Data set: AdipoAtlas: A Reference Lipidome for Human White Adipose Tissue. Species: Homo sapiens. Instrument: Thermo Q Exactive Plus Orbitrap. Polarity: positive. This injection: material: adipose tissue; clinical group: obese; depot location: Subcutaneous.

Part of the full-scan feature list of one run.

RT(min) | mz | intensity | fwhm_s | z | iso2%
38.66 | 214.095 | 2.4e6 | 18 | 1 | -
38.66 | 105.954 | 2.1e6 | 8 | - | -
38.67 | 158.027 | 2.8e7 | 2 | - | -
38.68 | 144.982 | 1.8e7 | 3 | - | -
38.68 | 103.956 | 4.6e6 | 5 | - | -
38.70 | 146.980 | 8.9e6 | 5 | - | -
38.72 | 158.027 | 2.9e7 | 5 | - | -
38.73 | 145.017 | 2.5e6 | 11 | - | -
38.75 | 146.980 | 7.9e6 | 3 | - | -
38.76 | 144.982 | 1.8e7 | 6 | - | -
38.77 | 158.027 | 2.9e7 | 5 | - | -
38.77 | 103.956 | 4.9e6 | 6 | - | -
38.79 | 144.982 | 1.9e7 | 12 | - | -
38.79 | 149.023 | 3.3e6 | 11 | - | -
38.79 | 105.954 | 2.0e6 | 6 | - | -
38.80 | 214.084 | 2.5e6 | 16 | - | -
38.81 | 146.980 | 8.7e6 | 7 | - | -
38.81 | 125.986 | 1.9e6 | 17 | - | -
38.86 | 149.023 | 3.2e6 | 3 | - | -
38.87 | 226.951 | 4.1e6 | 7 | - | -
38.88 | 158.027 | 2.9e7 | 17 | 1 | 5
38.88 | 141.000 | 8.7e6 | 11 | - | -
38.88 | 105.954 | 2.1e6 | 7 | - | -
38.89 | 214.084 | 2.5e6 | 15 | - | -
38.90 | 214.095 | 2.3e6 | 6 | - | -
38.92 | 100.076 | 4.5e6 | 13 | - | -
38.94 | 149.023 | 3.4e6 | 7 | - | -
38.96 | 164.013 | 2.4e6 | 13 | - | -
38.96 | 214.095 | 2.4e6 | 30 | - | -
38.96 | 159.011 | 2.3e6 | 6 | - | -
38.97 | 226.951 | 4.1e6 | 9 | - | -
38.98 | 141.000 | 8.7e6 | 4 | - | -
38.98 | 103.956 | 4.7e6 | 16 | - | -
38.98 | 177.055 | 2.2e6 | 46 | - | -
38.98 | 145.017 | 2.0e6 | 2 | - | -
39.00 | 105.954 | 2.1e6 | 5 | - | -
39.01 | 149.023 | 3.4e6 | 9 | - | -
39.02 | 145.017 | 2.5e6 | 7 | - | -
39.02 | 125.986 | 2.0e6 | 4 | 1 | -
39.03 | 214.085 | 2.5e6 | 10 | - | -
39.04 | 100.076 | 4.1e6 | 3 | - | -
39.05 | 146.980 | 8.2e6 | 4 | - | -
39.05 | 164.013 | 2.4e6 | 13 | - | -
39.07 | 226.951 | 4.3e6 | 8 | - | -
39.08 | 105.954 | 2.0e6 | 5 | - | -
39.08 | 141.000 | 8.3e6 | 5 | - | -
39.15 | 149.023 | 3.4e6 | 5 | - | -
39.15 | 159.011 | 2.3e6 | 2 | - | -
39.15 | 145.017 | 2.2e6 | 4 | - | -
39.19 | 144.982 | 1.9e7 | 18 | - | -
39.19 | 214.084 | 2.3e6 | 14 | - | -
39.20 | 146.980 | 9.3e6 | 7 | - | -
39.21 | 141.000 | 8.5e6 | 8 | - | -
39.21 | 159.011 | 2.3e6 | 10 | - | -
39.21 | 105.954 | 2.1e6 | 7 | - | -
39.22 | 103.132 | 8.0e6 | 3 | - | -
39.22 | 214.084 | 2.9e6 | 13 | - | -
39.25 | 158.027 | 2.8e7 | 5 | - | -
39.26 | 103.132 | 8.8e6 | 4 | - | -
39.27 | 105.954 | 2.2e6 | 3 | - | -
39.28 | 146.980 | 8.3e6 | 4 | 1 | -
39.29 | 100.076 | 4.9e6 | 28 | - | -
39.30 | 226.951 | 4.2e6 | 11 | - | -
39.33 | 146.980 | 8.6e6 | 3 | - | -
39.34 | 158.027 | 2.9e7 | 5 | 1 | -
39.34 | 141.000 | 9.3e6 | 4 | - | -
39.35 | 226.951 | 4.4e6 | 13 | - | -
39.35 | 214.095 | 2.3e6 | 15 | - | -
39.35 | 105.954 | 2.0e6 | 4 | - | -
39.38 | 105.954 | 2.2e6 | 4 | - | -
39.40 | 141.000 | 8.1e6 | 5 | - | -
39.40 | 214.084 | 2.6e6 | 12 | - | -
39.44 | 159.011 | 2.2e6 | 8 | - | -
39.48 | 141.000 | 8.3e6 | 3 | - | -
39.48 | 105.954 | 2.2e6 | 4 | - | -
39.49 | 103.956 | 4.9e6 | 2 | - | -
39.50 | 144.982 | 1.9e7 | 9 | - | -
39.50 | 146.980 | 9.0e6 | 16 | - | -
39.50 | 149.023 | 3.3e6 | 16 | - | -
39.50 | 217.089 | 2.0e6 | 166 | - | -
39.51 | 158.027 | 2.9e7 | 13 | - | -
39.52 | 105.954 | 2.3e6 | 5 | - | -
39.53 | 164.013 | 2.6e6 | 22 | - | -
39.54 | 100.076 | 4.4e6 | 5 | - | -
39.59 | 214.084 | 2.7e6 | 14 | - | -
39.63 | 164.013 | 3.0e6 | 5 | - | -
39.63 | 159.011 | 2.6e6 | 3 | - | -
39.65 | 103.956 | 4.6e6 | 4 | - | -
39.65 | 105.954 | 2.2e6 | 6 | - | -
39.65 | 141.000 | 8.2e6 | 6 | - | -
39.70 | 145.017 | 2.4e6 | 15 | - | -
39.71 | 146.980 | 9.0e6 | 8 | - | -
39.72 | 158.027 | 2.8e7 | 4 | 1 | -
39.73 | 214.084 | 2.6e6 | 13 | - | -
39.73 | 177.055 | 2.1e6 | 20 | - | -
39.76 | 146.980 | 8.9e6 | 3 | - | -
39.76 | 105.954 | 2.2e6 | 7 | - | -
39.78 | 177.055 | 2.1e6 | 5 | - | -
39.80 | 159.011 | 2.3e6 | 7 | - | -
39.82 | 158.027 | 2.8e7 | 6 | - | -
